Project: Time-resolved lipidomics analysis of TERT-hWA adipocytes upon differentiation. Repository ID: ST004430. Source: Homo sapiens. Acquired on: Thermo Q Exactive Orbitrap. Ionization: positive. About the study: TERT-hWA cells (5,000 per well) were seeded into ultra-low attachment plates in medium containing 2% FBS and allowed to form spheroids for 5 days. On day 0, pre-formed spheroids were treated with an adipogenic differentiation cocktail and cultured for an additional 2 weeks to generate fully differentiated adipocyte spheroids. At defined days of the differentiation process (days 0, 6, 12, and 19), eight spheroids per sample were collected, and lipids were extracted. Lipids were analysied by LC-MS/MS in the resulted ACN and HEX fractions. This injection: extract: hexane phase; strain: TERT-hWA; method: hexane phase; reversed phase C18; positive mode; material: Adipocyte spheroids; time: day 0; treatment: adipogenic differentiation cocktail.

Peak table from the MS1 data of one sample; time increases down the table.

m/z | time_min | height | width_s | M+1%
272.2588 | 19.30 | 5.1e4 | 50 | -
567.3220 | 19.35 | 9.1e4 | 372 | -
309.1677 | 19.35 | 6.2e4 | 339 | -
329.2302 | 19.35 | 6.1e4 | 567 | -
364.2336 | 19.35 | 5.7e4 | 386 | -
316.2122 | 19.35 | 4.5e4 | 56 | -
923.7860 | 19.39 | 8.0e4 | 24 | -
950.8066 | 19.39 | 5.6e4 | 13 | -
429.3194 | 19.39 | 5.5e4 | 98 | -
845.8006 | 19.39 | 4.8e4 | 77 | -
285.1691 | 19.39 | 4.7e4 | 48 | -
334.2228 | 19.44 | 5.2e4 | 74 | -
285.2428 | 19.44 | 5.0e4 | 101 | -
351.1784 | 19.44 | 4.7e4 | 24 | -
276.2174 | 19.48 | 5.3e4 | 195 | -
274.1886 | 19.48 | 4.6e4 | 48 | -
538.1647 | 19.48 | 4.5e4 | 88 | -
672.5265 | 19.48 | 4.2e4 | 53 | -
943.7138 | 19.53 | 6.3e4 | 13 | 81
455.3141 | 19.53 | 5.4e4 | 191 | -
300.1138 | 19.53 | 4.5e4 | 106 | -
1032.7728 | 19.61 | 5.4e4 | 27 | -
322.2228 | 19.61 | 4.3e4 | 43 | -
283.9732 | 19.61 | 4.1e4 | 19 | -
705.5835 | 19.66 | 2.0e5 | 21 | 50
700.6282 | 19.66 | 1.6e5 | 19 | 43
896.7682 | 19.66 | 7.6e4 | 32 | 81
352.9835 | 19.66 | 6.3e4 | 358 | -
355.2817 | 19.66 | 6.1e4 | 299 | -
305.2455 | 19.66 | 5.8e4 | 205 | -
261.1313 | 19.66 | 5.6e4 | 178 | -
409.2722 | 19.66 | 5.4e4 | 197 | -
353.1574 | 19.66 | 5.0e4 | 128 | -
901.7264 | 19.70 | 1.3e5 | 37 | 59
301.9007 | 19.70 | 7.2e4 | 479 | -
919.7156 | 19.70 | 6.3e4 | 16 | -
389.3464 | 19.70 | 5.7e4 | 56 | -
615.5807 | 19.70 | 4.9e4 | 45 | -
851.7111 | 19.75 | 1.3e5 | 35 | -
723.6637 | 19.75 | 6.8e4 | 11 | -
702.5373 | 19.75 | 5.6e4 | 72 | -
421.8889 | 19.75 | 4.7e4 | 35 | -
628.1939 | 19.75 | 4.6e4 | 64 | -
301.1633 | 19.75 | 4.5e4 | 19 | -
375.2142 | 19.75 | 4.5e4 | 16 | -
872.7712 | 19.79 | 1.9e5 | 35 | 73
846.7556 | 19.79 | 1.3e5 | 29 | 69
825.6955 | 19.79 | 9.1e4 | 37 | 64
893.6992 | 19.79 | 7.4e4 | 19 | -
468.8155 | 19.79 | 5.9e4 | 581 | -
286.2016 | 19.79 | 5.7e4 | 275 | -
468.8904 | 19.79 | 5.3e4 | 109 | -
271.2272 | 19.79 | 5.1e4 | 21 | -
877.7265 | 19.83 | 2.0e5 | 37 | 62
953.7583 | 19.83 | 1.9e5 | 19 | 83
969.7315 | 19.83 | 7.0e4 | 13 | -
821.7435 | 19.83 | 6.7e4 | 24 | -
341.1945 | 19.83 | 4.7e4 | 112 | -
379.2530 | 19.83 | 4.6e4 | 37 | -
279.1209 | 19.83 | 4.5e4 | 32 | -
948.8029 | 19.88 | 1.5e5 | 19 | 69
1133.7596 | 19.88 | 9.3e4 | 11 | 84
799.6797 | 19.88 | 7.5e4 | 24 | -
794.7241 | 19.88 | 7.0e4 | 27 | -
852.7139 | 19.88 | 6.9e4 | 29 | -
1129.8068 | 19.88 | 6.7e4 | 11 | -
613.1841 | 19.88 | 4.7e4 | 32 | -
283.1902 | 19.92 | 5.6e4 | 205 | -
277.1781 | 19.92 | 4.6e4 | 13 | -
310.2006 | 19.97 | 5.3e4 | 136 | -
610.6257 | 19.97 | 4.2e4 | 27 | -
601.4721 | 19.97 | 4.1e4 | 40 | -
922.7872 | 20.01 | 2.0e5 | 19 | 56
838.8393 | 20.01 | 1.5e5 | 956 | -
943.7153 | 20.01 | 9.2e4 | 11 | 81
462.1471 | 20.01 | 5.3e4 | 109 | -
427.8471 | 20.01 | 5.0e4 | 197 | -
320.2435 | 20.01 | 4.6e4 | 104 | -
311.2204 | 20.01 | 3.9e4 | 37 | -
399.1785 | 20.06 | 6.5e4 | 191 | -
297.1314 | 20.06 | 6.4e4 | 323 | -
334.2227 | 20.06 | 4.6e4 | 35 | -
295.1156 | 20.10 | 7.2e4 | 417 | -
1187.8851 | 20.10 | 6.1e4 | 13 | -
513.3717 | 20.10 | 5.8e4 | 189 | -
495.8344 | 20.10 | 4.8e4 | 80 | -
268.1546 | 20.10 | 4.6e4 | 37 | -
446.8884 | 20.14 | 8.7e4 | 798 | -
732.6005 | 20.14 | 7.8e4 | 13 | -
839.7105 | 20.14 | 6.4e4 | 27 | -
470.8126 | 20.14 | 5.4e4 | 175 | -
971.7468 | 20.19 | 1.6e5 | 19 | 49
820.7390 | 20.19 | 1.3e5 | 16 | -
694.8329 | 20.19 | 1.0e5 | 975 | -
808.7419 | 20.19 | 7.6e4 | 24 | -
901.7265 | 20.19 | 7.4e4 | 11 | -
860.7708 | 20.19 | 6.9e4 | 29 | -
865.7266 | 20.19 | 6.5e4 | 24 | -
399.2503 | 20.19 | 6.3e4 | 422 | -
813.6952 | 20.19 | 5.5e4 | 21 | -
604.7904 | 20.19 | 5.4e4 | 32 | -
293.2101 | 20.19 | 5.2e4 | 200 | -
316.2120 | 20.19 | 5.2e4 | 48 | -
439.8724 | 20.19 | 4.7e4 | 35 | -
277.1779 | 20.19 | 4.6e4 | 24 | -
273.1390 | 20.19 | 4.5e4 | 35 | -
625.8500 | 20.19 | 4.2e4 | 29 | -
298.2459 | 20.19 | 4.0e4 | 27 | -
255.1211 | 20.23 | 5.2e4 | 61 | -
1128.8030 | 20.28 | 1.1e5 | 24 | 76
974.8147 | 20.28 | 8.3e4 | 362 | -
1135.7724 | 20.28 | 6.8e4 | 11 | -
456.2304 | 20.28 | 5.7e4 | 159 | -
272.2225 | 20.28 | 5.4e4 | 186 | -
1133.7597 | 20.28 | 5.4e4 | 13 | -
258.1704 | 20.28 | 5.1e4 | 21 | -
737.5532 | 20.28 | 4.8e4 | 19 | -
833.2426 | 20.28 | 4.5e4 | 72 | -
563.3706 | 20.28 | 4.5e4 | 24 | -
350.2179 | 20.28 | 4.2e4 | 27 | -
399.1999 | 20.32 | 5.0e4 | 21 | -
635.8800 | 20.32 | 5.0e4 | 48 | -
338.2318 | 20.32 | 4.1e4 | 29 | -
945.7319 | 20.37 | 1.9e5 | 19 | 82
714.6191 | 20.37 | 1.3e5 | 16 | 57
719.5743 | 20.37 | 9.7e4 | 13 | -
735.5483 | 20.37 | 8.7e4 | 11 | -
278.2694 | 20.37 | 6.3e4 | 451 | -
489.8767 | 20.37 | 5.2e4 | 120 | -
285.2426 | 20.37 | 4.5e4 | 48 | -
309.1313 | 20.41 | 7.5e4 | 366 | -
782.7243 | 20.41 | 6.6e4 | 11 | -
343.1733 | 20.41 | 6.5e4 | 369 | -
299.2584 | 20.41 | 6.1e4 | 242 | -
274.1884 | 20.41 | 5.0e4 | 37 | -
300.1137 | 20.41 | 4.3e4 | 19 | -
904.7463 | 20.50 | 1.6e5 | 32 | -
919.7152 | 20.50 | 8.2e4 | 13 | -
337.2351 | 20.50 | 6.7e4 | 431 | -
367.1733 | 20.50 | 6.4e4 | 363 | -
311.1844 | 20.50 | 6.0e4 | 358 | -
295.9427 | 20.50 | 5.9e4 | 213 | -
300.1808 | 20.50 | 5.7e4 | 21 | -
921.7305 | 20.54 | 1.7e5 | 16 | 63
264.9286 | 20.59 | 9.2e4 | 1152 | -
870.7028 | 20.59 | 5.9e4 | 27 | -
279.1802 | 20.59 | 4.9e4 | 144 | -
464.2932 | 20.63 | 5.6e4 | 32 | -
322.2952 | 20.63 | 4.3e4 | 19 | -
970.7276 | 20.68 | 1.9e5 | 16 | 66
812.7722 | 20.68 | 1.7e5 | 11 | -
892.7119 | 20.68 | 1.6e5 | 13 | -
523.4725 | 20.68 | 1.6e5 | 11 | -
306.1914 | 20.68 | 8.0e4 | 346 | -
1112.9063 | 20.68 | 7.7e4 | 13 | -
934.8503 | 20.68 | 7.6e4 | 11 | -
388.2546 | 20.68 | 6.9e4 | 131 | -
626.2127 | 20.68 | 6.5e4 | 543 | -
304.2119 | 20.68 | 4.8e4 | 22 | -
381.3408 | 20.68 | 4.8e4 | 59 | -
1038.7163 | 20.72 | 1.5e5 | 16 | 67
928.8265 | 20.72 | 1.1e5 | 35 | -
1106.7054 | 20.72 | 8.7e4 | 11 | -
290.1962 | 20.72 | 7.4e4 | 1135 | -
462.1468 | 20.72 | 6.9e4 | 24 | -
560.4227 | 20.72 | 6.9e4 | 27 | -
278.1317 | 20.72 | 6.8e4 | 151 | -
364.2334 | 20.72 | 6.3e4 | 165 | -
326.2539 | 20.72 | 5.6e4 | 30 | -
334.2223 | 20.72 | 4.5e4 | 19 | -
1186.8795 | 20.76 | 1.1e5 | 16 | 97
283.1753 | 20.76 | 6.2e4 | 56 | -
300.2168 | 20.76 | 5.7e4 | 30 | -
646.4599 | 20.76 | 5.1e4 | 16 | -
895.7151 | 20.81 | 1.4e5 | 40 | 65
315.1498 | 20.81 | 6.0e4 | 70 | -
480.1585 | 20.81 | 5.8e4 | 395 | -
713.5577 | 20.86 | 7.9e4 | 11 | -
964.7859 | 20.86 | 7.8e4 | 858 | -
355.2818 | 20.86 | 7.6e4 | 112 | -
332.9156 | 20.86 | 5.5e4 | 19 | -
869.6997 | 20.90 | 9.9e4 | 35 | -
907.7628 | 20.90 | 6.4e4 | 11 | -
456.2303 | 20.90 | 5.1e4 | 30 | -
276.1807 | 20.90 | 5.0e4 | 51 | -
289.1413 | 20.90 | 4.9e4 | 16 | -
888.8026 | 20.95 | 1.8e5 | 35 | 59
827.7106 | 20.95 | 1.6e5 | 30 | 67
320.2431 | 20.95 | 4.6e4 | 19 | -
796.7395 | 20.99 | 1.5e5 | 27 | 54
893.7582 | 20.99 | 1.2e5 | 32 | 59
752.7915 | 20.99 | 7.2e4 | 1160 | -
276.2173 | 20.99 | 5.8e4 | 91 | -
801.6949 | 21.04 | 9.0e4 | 13 | -
311.2205 | 21.04 | 4.7e4 | 33 | -
626.8452 | 21.08 | 1.2e5 | 1085 | -
955.7722 | 21.08 | 7.9e4 | 13 | -
951.8216 | 21.08 | 5.9e4 | 11 | -
635.8804 | 21.08 | 4.8e4 | 13 | -
319.2846 | 21.13 | 5.7e4 | 24 | -
588.5530 | 21.13 | 5.3e4 | 101 | -
883.7163 | 21.17 | 6.3e4 | 11 | -
399.2001 | 21.17 | 5.1e4 | 24 | -
334.3317 | 21.17 | 4.9e4 | 115 | -
448.3508 | 21.17 | 4.6e4 | 11 | -
300.1810 | 21.17 | 4.6e4 | 24 | -
265.1423 | 21.22 | 6.6e4 | 489 | -
272.2223 | 21.22 | 6.3e4 | 62 | -
513.3719 | 21.26 | 6.1e4 | 32 | -
924.8026 | 21.26 | 5.8e4 | 11 | -
504.3607 | 21.26 | 5.4e4 | 30 | -
316.2121 | 21.31 | 5.3e4 | 19 | -
352.1031 | 21.31 | 5.2e4 | 38 | -
841.7268 | 21.35 | 1.3e5 | 24 | 64
399.1784 | 21.35 | 5.7e4 | 96 | -
563.8222 | 21.35 | 5.7e4 | 64 | -
271.2271 | 21.35 | 5.2e4 | 101 | -
468.8903 | 21.35 | 4.7e4 | 24 | -
271.0331 | 21.40 | 6.5e4 | 85 | -
973.7637 | 21.44 | 7.4e4 | 13 | -
288.2171 | 21.44 | 5.2e4 | 56 | -
400.2977 | 21.48 | 5.4e4 | 40 | -
276.1809 | 21.48 | 5.4e4 | 72 | -
300.2171 | 21.48 | 5.3e4 | 72 | -
439.8725 | 21.48 | 5.1e4 | 32 | -
289.1414 | 21.48 | 5.0e4 | 27 | -
810.7539 | 21.53 | 1.2e5 | 43 | -
947.7468 | 21.53 | 9.7e4 | 16 | -
538.8005 | 21.53 | 5.1e4 | 75 | -
456.2304 | 21.53 | 5.1e4 | 32 | -
815.7116 | 21.57 | 6.8e4 | 27 | -
563.3707 | 21.57 | 5.1e4 | 43 | -
560.4237 | 21.57 | 4.9e4 | 29 | -
949.7511 | 21.62 | 5.5e4 | 11 | -
332.9158 | 21.62 | 5.1e4 | 24 | -
352.2338 | 21.62 | 5.0e4 | 69 | -
606.7879 | 21.62 | 5.0e4 | 29 | -
385.2927 | 21.62 | 4.6e4 | 19 | -
344.1857 | 21.62 | 4.5e4 | 24 | -
343.1732 | 21.71 | 6.9e4 | 96 | -
489.8765 | 21.71 | 4.6e4 | 29 | -
295.1901 | 21.71 | 4.5e4 | 37 | -
368.8833 | 21.75 | 6.2e4 | 32 | -
338.2320 | 21.75 | 5.4e4 | 99 | -
288.2254 | 21.75 | 5.3e4 | 53 | -
310.2005 | 21.79 | 5.4e4 | 24 | -
349.2371 | 21.79 | 4.9e4 | 29 | -
326.2543 | 21.79 | 4.5e4 | 27 | -
567.8926 | 21.84 | 7.3e4 | 951 | -
317.1361 | 21.84 | 7.1e4 | 317 | -
285.9649 | 21.84 | 5.0e4 | 37 | -
422.3268 | 21.88 | 1.1e5 | 322 | -
916.8337 | 21.88 | 9.6e4 | 21 | 64
442.3018 | 21.88 | 8.8e4 | 101 | -
287.9618 | 21.88 | 5.0e4 | 61 | -
672.5270 | 21.88 | 4.9e4 | 19 | -
276.2174 | 21.88 | 4.8e4 | 42 | -
450.3583 | 21.93 | 9.0e4 | 341 | -
921.7899 | 21.93 | 7.7e4 | 24 | -
560.5216 | 21.93 | 6.0e4 | 40 | -
351.1783 | 21.93 | 4.7e4 | 32 | -
933.7895 | 21.97 | 1.9e5 | 21 | 66
397.1839 | 21.97 | 6.5e4 | 104 | -
337.1625 | 21.97 | 5.7e4 | 34 | -
279.1209 | 21.97 | 5.1e4 | 53 | -
385.1540 | 22.02 | 6.7e4 | 101 | -
300.1811 | 22.02 | 4.9e4 | 58 | -
352.9832 | 22.06 | 7.1e4 | 107 | -
327.3819 | 22.06 | 5.9e4 | 64 | -
352.1032 | 22.06 | 5.7e4 | 42 | -
293.1363 | 22.10 | 6.2e4 | 109 | -
255.1212 | 22.10 | 5.6e4 | 93 | -
394.3016 | 22.15 | 7.7e4 | 109 | -
911.7472 | 22.15 | 7.2e4 | 16 | -
959.8072 | 22.15 | 7.1e4 | 16 | -
955.8535 | 22.15 | 5.8e4 | 11 | -
320.2435 | 22.15 | 5.3e4 | 74 | -
332.9159 | 22.15 | 5.3e4 | 37 | -
265.1049 | 22.15 | 4.9e4 | 34 | -
462.1473 | 22.15 | 4.8e4 | 37 | -
686.4399 | 22.19 | 7.5e4 | 104 | -
513.3719 | 22.19 | 6.0e4 | 34 | -
285.1692 | 22.19 | 5.3e4 | 58 | -
353.1940 | 22.19 | 4.6e4 | 34 | -
285.9649 | 22.19 | 4.5e4 | 24 | -
383.1689 | 22.23 | 6.1e4 | 93 | -
353.1574 | 22.23 | 5.8e4 | 64 | -
381.3412 | 22.23 | 5.0e4 | 40 | -
672.7782 | 22.23 | 4.9e4 | 26 | -
269.0744 | 22.28 | 5.0e4 | 85 | -
346.0321 | 22.28 | 4.7e4 | 13 | -
399.2004 | 22.32 | 5.1e4 | 48 | -
481.2850 | 22.37 | 8.2e4 | 96 | -
283.1155 | 22.37 | 7.9e4 | 99 | -
311.1844 | 22.37 | 6.2e4 | 104 | -
441.2105 | 22.37 | 4.6e4 | 37 | -
935.8046 | 22.41 | 1.5e5 | 19 | -
335.1748 | 22.41 | 6.7e4 | 101 | -
702.5370 | 22.41 | 6.5e4 | 56 | -
1032.7744 | 22.41 | 4.1e4 | 24 | -
613.1836 | 22.46 | 5.0e4 | 80 | -
400.2977 | 22.46 | 4.8e4 | 19 | -
682.8071 | 22.50 | 1.4e5 | 961 | -
314.2693 | 22.55 | 1.8e5 | 925 | -
431.9179 | 22.55 | 1.4e5 | 839 | -
616.8164 | 22.55 | 1.2e5 | 1200 | -
377.2688 | 22.55 | 8.1e4 | 67 | -
252.0506 | 22.55 | 7.1e4 | 133 | -
810.7512 | 22.55 | 6.5e4 | 32 | -
421.8887 | 22.55 | 6.5e4 | 53 | -
384.3475 | 22.55 | 6.1e4 | 19 | -
399.2501 | 22.55 | 6.0e4 | 61 | -
283.1753 | 22.55 | 5.5e4 | 35 | -
349.2370 | 22.55 | 5.4e4 | 46 | -
311.2206 | 22.55 | 5.2e4 | 69 | -
273.2577 | 22.59 | 1.6e5 | 16 | -
558.8578 | 22.59 | 1.5e5 | 1176 | -
344.1048 | 22.59 | 1.3e5 | 1188 | -
573.8510 | 22.59 | 1.2e5 | 800 | -
411.1728 | 22.59 | 1.2e5 | 613 | -
270.2795 | 22.59 | 1.2e5 | 1083 | -
363.9302 | 22.59 | 1.1e5 | 814 | -
263.0818 | 22.59 | 1.0e5 | 80 | -
488.9562 | 22.59 | 8.5e4 | 567 | -
719.8548 | 22.59 | 8.3e4 | 698 | -
470.4358 | 22.59 | 7.9e4 | 11 | -
531.4778 | 22.59 | 7.8e4 | 72 | -
470.8125 | 22.59 | 7.7e4 | 696 | -
389.3464 | 22.59 | 7.7e4 | 690 | -
391.3110 | 22.59 | 6.9e4 | 27 | -
787.8421 | 22.59 | 6.2e4 | 306 | -
628.1943 | 22.59 | 5.9e4 | 21 | -
278.2692 | 22.59 | 5.7e4 | 19 | -
476.4187 | 22.59 | 5.5e4 | 24 | -
387.1357 | 22.59 | 4.9e4 | 21 | -
403.2331 | 22.63 | 2.0e5 | 736 | -
480.8414 | 22.63 | 1.9e5 | 862 | -
437.8757 | 22.63 | 1.8e5 | 715 | -
562.3665 | 22.63 | 1.8e5 | 645 | -
433.3316 | 22.63 | 1.7e5 | 40 | -
679.6274 | 22.63 | 1.7e5 | 21 | -
313.2891 | 22.63 | 1.6e5 | 11 | -
386.1518 | 22.63 | 1.5e5 | 1306 | -
300.2901 | 22.63 | 1.5e5 | 1303 | -
668.6349 | 22.63 | 1.5e5 | 11 | -
301.2888 | 22.63 | 1.4e5 | 11 | -
651.8675 | 22.63 | 1.4e5 | 540 | -
548.8290 | 22.63 | 1.3e5 | 1302 | -
1025.9893 | 22.63 | 1.3e5 | 11 | -
285.2578 | 22.63 | 1.2e5 | 11 | -
422.2902 | 22.63 | 1.1e5 | 197 | -
429.4092 | 22.63 | 1.1e5 | 13 | -
665.4610 | 22.63 | 1.1e5 | 56 | -
468.8156 | 22.63 | 9.2e4 | 699 | -
299.2736 | 22.63 | 9.1e4 | 11 | -
315.1500 | 22.63 | 8.5e4 | 642 | -
407.2793 | 22.63 | 8.0e4 | 72 | -
286.2380 | 22.63 | 7.5e4 | 925 | -
954.8484 | 22.63 | 7.4e4 | 11 | -
332.8399 | 22.63 | 7.2e4 | 13 | -
261.1312 | 22.63 | 7.1e4 | 325 | -
297.2791 | 22.63 | 7.0e4 | 59 | -
635.8801 | 22.63 | 5.0e4 | 32 | -
389.2687 | 22.63 | 4.9e4 | 13 | -
319.2247 | 22.68 | 1.7e5 | 757 | -
286.9075 | 22.68 | 1.2e5 | 666 | -
268.2122 | 22.68 | 1.2e5 | 1035 | -
641.8386 | 22.68 | 1.1e5 | 556 | -
495.8345 | 22.68 | 9.5e4 | 610 | -
267.2320 | 22.68 | 6.3e4 | 24 | -
326.2543 | 22.68 | 5.9e4 | 141 | -
563.8223 | 22.68 | 5.6e4 | 173 | -
316.2122 | 22.68 | 5.4e4 | 38 | -
750.7944 | 22.72 | 1.2e5 | 1120 | -
684.8040 | 22.72 | 9.9e4 | 1028 | -
709.8260 | 22.72 | 9.7e4 | 378 | -
379.2529 | 22.72 | 7.7e4 | 85 | -
929.8375 | 22.72 | 7.6e4 | 13 | -
925.7628 | 22.72 | 6.9e4 | 30 | -
420.2600 | 22.72 | 6.8e4 | 99 | -
295.1902 | 22.72 | 6.3e4 | 32 | -
672.5262 | 22.72 | 5.7e4 | 96 | -
392.2284 | 22.72 | 5.6e4 | 24 | -
515.8925 | 22.77 | 2.0e5 | 841 | -
583.8798 | 22.77 | 1.4e5 | 897 | -
820.7786 | 22.77 | 6.8e4 | 187 | -
380.2285 | 22.77 | 4.8e4 | 24 | -
614.8194 | 22.81 | 1.7e5 | 1291 | -
465.3776 | 22.81 | 8.1e4 | 837 | -
536.8034 | 22.81 | 6.5e4 | 335 | -
341.2668 | 22.81 | 5.9e4 | 32 | -
279.1802 | 22.81 | 5.2e4 | 53 | -
332.9158 | 22.81 | 5.1e4 | 104 | -
674.7753 | 22.86 | 5.2e4 | 59 | -
1032.7741 | 22.86 | 5.2e4 | 19 | -
899.7473 | 22.90 | 1.5e5 | 16 | 68
828.8115 | 22.90 | 1.4e5 | 306 | -
383.3313 | 22.90 | 1.1e5 | 69 | -
886.7689 | 22.90 | 8.3e4 | 467 | -
560.4236 | 22.90 | 6.6e4 | 88 | -
